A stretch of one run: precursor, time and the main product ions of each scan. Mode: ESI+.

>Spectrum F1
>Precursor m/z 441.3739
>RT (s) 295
MZ, Abundance
69.0734, 3
121.1043, 32
139.1086, 6
145.1035, 2
173.1353, 3
175.1718, 3
383.3496, 16
423.3669, 13
441.3698, 100

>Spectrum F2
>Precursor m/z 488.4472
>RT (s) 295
MZ, Abundance
165.0908, 6
166.0954, 6
176.0776, 7
203.1100, 11
428.3594, 29
432.2758, 10
446.3623, 31
447.2630, 16
470.3669, 100
488.4505, 70

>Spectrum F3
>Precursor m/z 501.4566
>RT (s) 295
MZ, Abundance
59.0629, 100
95.0853, 7
364.3193, 34
441.3405, 45
483.3191, 5
499.7459, 16

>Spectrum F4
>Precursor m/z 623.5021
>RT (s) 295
MZ, Abundance
147.1180, 4
224.0562, 3
273.2125, 7
280.1176, 5
335.1839, 5
337.2721, 7
399.0708, 4
434.1593, 5
454.1145, 6
455.1292, 6
510.1935, 10
510.2113, 3
511.1849, 29
511.2180, 6
545.3472, 6
547.5198, 13
563.3284, 6
563.3563, 4
566.2444, 6
567.2542, 39
605.4729, 9
623.5051, 100

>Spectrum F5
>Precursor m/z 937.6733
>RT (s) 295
MZ, Abundance
277.2182, 7
293.2166, 4
351.2484, 4
625.4334, 4
627.4662, 17
643.4539, 16
697.4661, 3
813.5650, 3
821.5922, 2
919.6605, 58
937.6751, 100

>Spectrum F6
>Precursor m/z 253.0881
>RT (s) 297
MZ, Abundance
59.0643, 43
116.9691, 79
134.9795, 7
195.0363, 100
253.0898, 14

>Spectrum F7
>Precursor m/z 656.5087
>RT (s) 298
MZ, Abundance
109.0969, 4
193.0238, 4
195.0351, 49
309.0503, 8
383.2407, 44
444.3799, 7
462.4007, 7
467.3755, 55
467.4229, 9
591.3909, 3
596.2635, 5
621.4063, 11
621.4643, 3
656.5097, 100

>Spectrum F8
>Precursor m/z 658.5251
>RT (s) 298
MZ, Abundance
116.9690, 12
195.0364, 100
196.0406, 17
227.1299, 4
313.2743, 5
589.4874, 9
658.5159, 20

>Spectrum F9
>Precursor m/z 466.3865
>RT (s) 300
MZ, Abundance
127.0846, 7
177.0853, 16
177.0999, 4
195.0387, 35
402.3803, 12
406.3620, 24
425.3351, 68
448.3501, 100
448.3778, 81
449.3581, 60
449.3895, 6

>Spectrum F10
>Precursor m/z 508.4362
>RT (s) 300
MZ, Abundance
59.0642, 3
59.0780, 2
167.0678, 1
177.0902, 3
179.0670, 2
195.0294, 1
212.1011, 2
314.3528, 3
417.3729, 4
445.3589, 3
445.3726, 10
463.3835, 12
463.4082, 3
508.4351, 100

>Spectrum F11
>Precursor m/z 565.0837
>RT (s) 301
MZ, Abundance
195.0360, 26
310.9966, 5
329.0065, 13
371.0553, 100
565.0839, 9

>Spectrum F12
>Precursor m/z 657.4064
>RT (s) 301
MZ, Abundance
116.9686, 11
195.0356, 100
657.4036, 24

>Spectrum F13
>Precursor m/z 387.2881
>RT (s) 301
MZ, Abundance
55.0573, 4
91.0554, 3
93.0691, 8
114.9512, 3
116.9694, 20
131.0847, 8
132.9594, 3
134.9819, 8
147.1162, 2
159.1227, 5
193.0200, 7
193.0600, 2
195.0360, 42
327.0784, 9
357.2483, 3
369.0405, 25
387.2868, 100

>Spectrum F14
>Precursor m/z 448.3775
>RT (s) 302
MZ, Abundance
84.0908, 3
139.0385, 10
139.0768, 4
140.0781, 4
152.0790, 3
163.0835, 4
164.1137, 4
165.1055, 4
195.0328, 12
205.1445, 5
308.3053, 7
310.3041, 6
364.3002, 7
402.3403, 7
406.3754, 5
418.3788, 3
420.3576, 13
420.3787, 7
430.3566, 4
430.3939, 46
430.4146, 7
448.3756, 100

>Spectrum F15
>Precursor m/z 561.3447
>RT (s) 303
MZ, Abundance
98.9765, 1
195.0351, 5
205.1283, 1
363.2578, 11
439.3326, 3
441.9932, 2
445.3567, 2
445.4013, 4
483.3112, 21
483.3497, 3
501.3226, 14
501.3468, 4
543.3253, 8
543.3466, 2
561.3489, 100

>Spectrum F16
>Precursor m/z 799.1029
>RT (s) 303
MZ, Abundance
217.0172, 48
411.0461, 100
587.0615, 18
605.0709, 30
781.0624, 5
799.0928, 12

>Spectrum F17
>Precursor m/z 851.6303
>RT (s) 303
MZ, Abundance
59.0634, 3
184.0740, 6
275.1955, 1
492.3633, 1
506.3730, 3
522.3849, 4
629.4822, 1
644.4461, 2
657.4427, 1
692.4734, 4
798.6014, 2
815.6122, 4
816.5753, 3
833.6050, 12
833.6313, 2
851.6212, 100

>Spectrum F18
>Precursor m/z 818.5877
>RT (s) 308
MZ, Abundance
184.0730, 12
195.0344, 2
629.4775, 1
633.3408, 2
635.4556, 2
688.4075, 1
689.3968, 2
759.4545, 4
782.5695, 2
783.5721, 2
784.5814, 11
800.5786, 19
801.5769, 1
818.5846, 100

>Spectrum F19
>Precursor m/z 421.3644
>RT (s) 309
MZ, Abundance
84.0816, 5
99.0430, 4
99.0501, 5
123.1160, 4
127.0898, 5
149.0245, 8
155.0678, 19
195.0313, 6
195.0372, 6
257.0194, 4
300.9849, 5
323.3232, 7
326.0459, 16
379.3536, 100
403.3597, 5
421.3618, 71

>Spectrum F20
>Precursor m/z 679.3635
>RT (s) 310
MZ, Abundance
59.0631, 10
59.0841, 3
184.0736, 15
185.0696, 1
619.4329, 2
679.3605, 100

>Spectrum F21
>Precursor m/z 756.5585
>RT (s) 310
MZ, Abundance
184.0716, 4
293.2260, 9
313.2790, 4
325.1630, 3
337.2748, 9
338.2756, 12
339.2885, 7
340.2926, 5
364.3004, 2
411.3115, 18
449.2928, 9
571.4844, 5
581.4066, 16
589.4725, 12
597.4702, 5
599.4932, 1
605.4676, 3
623.4769, 1
687.5159, 4
738.4816, 5
738.5314, 5
756.5582, 100

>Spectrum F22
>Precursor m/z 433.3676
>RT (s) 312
MZ, Abundance
85.1027, 3
116.9701, 4
127.1485, 4
139.0755, 4
141.1672, 4
149.0210, 16
151.0772, 34
155.0689, 6
167.0697, 36
175.1112, 4
177.0964, 5
191.1096, 6
195.0348, 17
237.0757, 5
238.9991, 10
397.3492, 2
415.3548, 7
433.3623, 100

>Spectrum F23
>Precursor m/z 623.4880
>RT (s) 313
MZ, Abundance
293.2090, 48
313.2720, 15
367.2466, 17
511.1860, 10
567.2511, 7
605.4776, 100
623.4912, 72

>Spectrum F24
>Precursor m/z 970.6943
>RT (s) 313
MZ, Abundance
277.2175, 3
293.2095, 4
641.4380, 3
643.4539, 19
659.4465, 5
917.6542, 2
935.6567, 41
952.6674, 4
953.6646, 8
953.7117, 2
970.6878, 100

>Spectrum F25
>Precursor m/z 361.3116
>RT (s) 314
MZ, Abundance
79.0555, 5
91.0574, 5
93.0734, 4
105.0734, 6
116.9719, 8
117.0738, 6
121.1038, 2
147.1185, 9
219.2063, 9
223.1681, 11
297.2571, 13
361.3136, 100

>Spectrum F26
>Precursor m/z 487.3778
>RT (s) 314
MZ, Abundance
149.0948, 6
151.0776, 6
165.0918, 27
191.1402, 5
203.1042, 5
203.1105, 5
223.0986, 10
232.9841, 5
427.0090, 14
427.3614, 49
445.0020, 5
445.3659, 100
487.3708, 96

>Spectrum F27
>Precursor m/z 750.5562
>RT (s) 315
MZ, Abundance
184.0756, 6
277.2199, 2
387.2841, 5
423.3274, 4
449.2456, 2
451.2654, 3
451.2885, 2
493.3452, 3
631.4924, 13
645.4591, 3
732.5571, 7
733.5234, 4
733.5654, 4
750.5539, 100

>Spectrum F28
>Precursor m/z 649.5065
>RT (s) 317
MZ, Abundance
163.1171, 12
293.2143, 16
339.2882, 17
367.2508, 33
439.3382, 5
631.4890, 100
631.5222, 9
649.5074, 74

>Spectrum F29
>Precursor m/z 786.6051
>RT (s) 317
MZ, Abundance
184.0739, 34
367.3345, 17
402.3852, 4
435.2740, 9
495.3278, 5
506.3589, 8
599.4980, 21
600.5034, 19
601.5109, 100
614.4752, 6
627.5170, 6
645.5430, 7
691.5171, 4
740.5292, 7
768.5426, 27
768.5616, 32
768.6058, 11

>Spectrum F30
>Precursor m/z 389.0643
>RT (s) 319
MZ, Abundance
116.9690, 34
195.0364, 100
371.0545, 17
389.0653, 4

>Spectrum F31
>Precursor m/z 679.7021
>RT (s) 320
MZ, Abundance
59.0643, 43
184.0728, 33
185.0714, 4
186.0760, 6
217.0170, 7
340.3565, 100
340.3823, 8
485.3745, 10
621.3417, 41
661.5045, 15
679.7010, 29

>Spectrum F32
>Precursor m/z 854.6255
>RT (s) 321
MZ, Abundance
184.0672, 2
272.0388, 7
313.2753, 2
387.2848, 4
493.3896, 8
505.3481, 3
543.3663, 2
560.3657, 2
563.3616, 2
573.3326, 2
599.5023, 3
613.4776, 7
615.5046, 3
669.5366, 5
766.4708, 3
777.4998, 3
818.5609, 3
819.5721, 5
836.5790, 10
836.6130, 15
836.6389, 5
854.6185, 100

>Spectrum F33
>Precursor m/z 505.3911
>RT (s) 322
MZ, Abundance
59.0646, 3
59.0715, 1
71.0929, 2
107.0880, 3
163.0804, 2
167.0684, 33
179.0717, 5
203.1056, 3
205.1178, 2
209.0827, 14
399.3812, 7
415.3546, 5
427.3574, 16
427.3712, 4
445.3649, 18
445.3834, 3
464.3510, 3
487.3585, 14
487.3912, 8
503.7798, 3
503.8035, 4
505.3896, 100

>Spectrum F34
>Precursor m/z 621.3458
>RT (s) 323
MZ, Abundance
195.0334, 3
223.0505, 3
225.0674, 2
239.0812, 2
271.2057, 3
279.1134, 4
279.1327, 1
281.1336, 1
324.9109, 1
335.1738, 2
335.1949, 2
397.0619, 2
415.1819, 4
427.0063, 2
433.1234, 1
451.6689, 1
453.1170, 6
509.1837, 8
565.2456, 10
603.0331, 2
619.3834, 1
621.3416, 100

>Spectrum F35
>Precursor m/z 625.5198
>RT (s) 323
MZ, Abundance
116.9683, 9
195.0360, 100
339.2884, 9
431.3516, 4
625.5184, 73

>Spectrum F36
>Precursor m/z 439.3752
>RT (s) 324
MZ, Abundance
57.0776, 6
71.0896, 1
81.0720, 3
83.0894, 5
85.1047, 1
95.0882, 11
109.1028, 2
149.1471, 8
421.3689, 9
439.3777, 100

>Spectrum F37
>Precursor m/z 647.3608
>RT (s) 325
MZ, Abundance
187.0350, 18
217.0161, 9
453.3347, 100
453.3874, 5
647.3631, 60

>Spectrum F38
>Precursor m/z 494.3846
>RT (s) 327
MZ, Abundance
125.0588, 3
141.0537, 2
187.0380, 6
195.0392, 3
391.3560, 5
419.3542, 4
431.3790, 6
435.3762, 4
453.3324, 26
453.3902, 54
453.4135, 6
476.3730, 11
494.3816, 100

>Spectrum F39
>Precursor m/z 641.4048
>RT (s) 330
MZ, Abundance
116.9699, 6
195.0361, 100
447.3712, 6
447.3992, 7
606.4773, 4

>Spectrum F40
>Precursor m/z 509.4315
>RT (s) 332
MZ, Abundance
59.0630, 75
59.0690, 63
149.1318, 46
195.0319, 13
293.2143, 32
451.3724, 100
491.2998, 63

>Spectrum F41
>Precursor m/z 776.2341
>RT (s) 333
MZ, Abundance
184.0737, 21
221.0851, 2
223.0650, 11
266.9891, 4
267.0022, 5
281.0496, 26
297.0883, 3
341.0219, 24
355.0676, 42
355.0925, 6
371.1011, 47
389.1253, 3
429.0826, 13
445.1214, 27
503.0957, 6
503.1129, 12
519.1258, 6
593.4726, 2
603.5425, 2
741.1857, 4
741.2071, 15
776.2321, 100

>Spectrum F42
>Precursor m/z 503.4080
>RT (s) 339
MZ, Abundance
125.0592, 3
137.0631, 16
145.1019, 5
167.0684, 7
167.0864, 5
179.0722, 18
183.0628, 7
189.0962, 4
191.1092, 4
225.1167, 14
289.2980, 9
345.2745, 7
401.3432, 28
413.3485, 11
415.3580, 26
431.3630, 59
443.3481, 17
443.3722, 11
445.3716, 4
473.3917, 23
486.3544, 3
503.4134, 100

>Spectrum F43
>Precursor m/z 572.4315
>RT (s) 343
MZ, Abundance
165.0915, 11
191.1068, 2
252.9873, 2
429.3725, 52
447.3831, 15
452.3428, 2
526.4169, 7
554.4210, 12
572.4308, 100

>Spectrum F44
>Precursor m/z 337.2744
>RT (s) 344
MZ, Abundance
55.0653, 1
67.0570, 15
123.1173, 2
141.1299, 4
214.9547, 10
337.2766, 100

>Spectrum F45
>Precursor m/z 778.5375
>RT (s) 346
MZ, Abundance
146.9848, 3
184.0716, 4
479.2803, 1
505.2994, 1
573.4943, 2
573.5089, 1
589.5214, 2
595.4645, 15
719.4412, 2
719.4783, 12
760.5732, 2
778.5317, 100

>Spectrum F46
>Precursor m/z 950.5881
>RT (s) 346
MZ, Abundance
184.0731, 43
756.5513, 100
756.6013, 9
830.5781, 5
830.6031, 5
950.5881, 21

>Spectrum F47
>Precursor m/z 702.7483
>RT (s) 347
MZ, Abundance
125.0005, 6
184.0734, 100
576.5064, 31
576.5287, 5

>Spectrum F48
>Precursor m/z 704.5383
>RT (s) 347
MZ, Abundance
125.0006, 7
184.0741, 100
185.0762, 37
686.5670, 9
702.3421, 6

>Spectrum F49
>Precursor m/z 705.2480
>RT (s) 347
MZ, Abundance
125.0006, 8
184.0735, 100
185.0758, 26
686.5709, 5

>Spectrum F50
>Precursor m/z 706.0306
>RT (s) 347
MZ, Abundance
125.0002, 4
184.0737, 100
185.0766, 33
186.0782, 13

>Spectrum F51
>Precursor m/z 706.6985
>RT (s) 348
MZ, Abundance
184.0738, 100
185.0769, 43
186.0778, 35
187.0804, 5
688.5729, 4

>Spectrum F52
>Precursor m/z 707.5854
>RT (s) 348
MZ, Abundance
184.0735, 34
185.0769, 12
186.0785, 12
187.0809, 3
689.5714, 2
707.5806, 100

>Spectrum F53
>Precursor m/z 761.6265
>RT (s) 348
MZ, Abundance
184.0728, 34
542.4860, 5
576.5038, 23
703.5742, 100
761.6237, 10

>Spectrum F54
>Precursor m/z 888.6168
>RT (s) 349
MZ, Abundance
341.3059, 7
342.3082, 5
627.5327, 16
628.5378, 100
830.5715, 9

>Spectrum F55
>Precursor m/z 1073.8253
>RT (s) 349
MZ, Abundance
184.0727, 1
198.0872, 1
341.3125, 1
342.3120, 1
462.7921, 1
502.5002, 1
520.5177, 4
628.5362, 3
628.5676, 1
693.0292, 1
717.5863, 1
722.5520, 11
865.5057, 1
1070.3783, 1
1070.4104, 1
1072.0378, 2
1073.8361, 100

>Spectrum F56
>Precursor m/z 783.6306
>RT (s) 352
MZ, Abundance
125.0004, 6
184.0738, 100
185.0761, 33
781.0889, 14

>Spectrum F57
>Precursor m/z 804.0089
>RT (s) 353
MZ, Abundance
125.0001, 8
184.0733, 100
185.0758, 36
502.3416, 7
503.3297, 4
521.3590, 9
745.5504, 4
745.5692, 6
783.5775, 37

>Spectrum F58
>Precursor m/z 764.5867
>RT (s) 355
MZ, Abundance
184.0729, 15
337.2734, 10
579.5233, 11
623.5023, 100
706.5366, 31

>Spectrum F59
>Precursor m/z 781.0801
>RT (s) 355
MZ, Abundance
125.0005, 5
184.0723, 100
185.0756, 4
587.0505, 16
781.0782, 12

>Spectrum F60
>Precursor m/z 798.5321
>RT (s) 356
MZ, Abundance
184.0728, 4
195.0027, 9
327.2887, 7
536.3384, 5
599.5005, 10
603.5337, 93
604.5313, 6
613.5187, 100

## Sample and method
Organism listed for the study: Homo sapiens/Rattus norvegicus
Run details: method: QTOF positive mode
Data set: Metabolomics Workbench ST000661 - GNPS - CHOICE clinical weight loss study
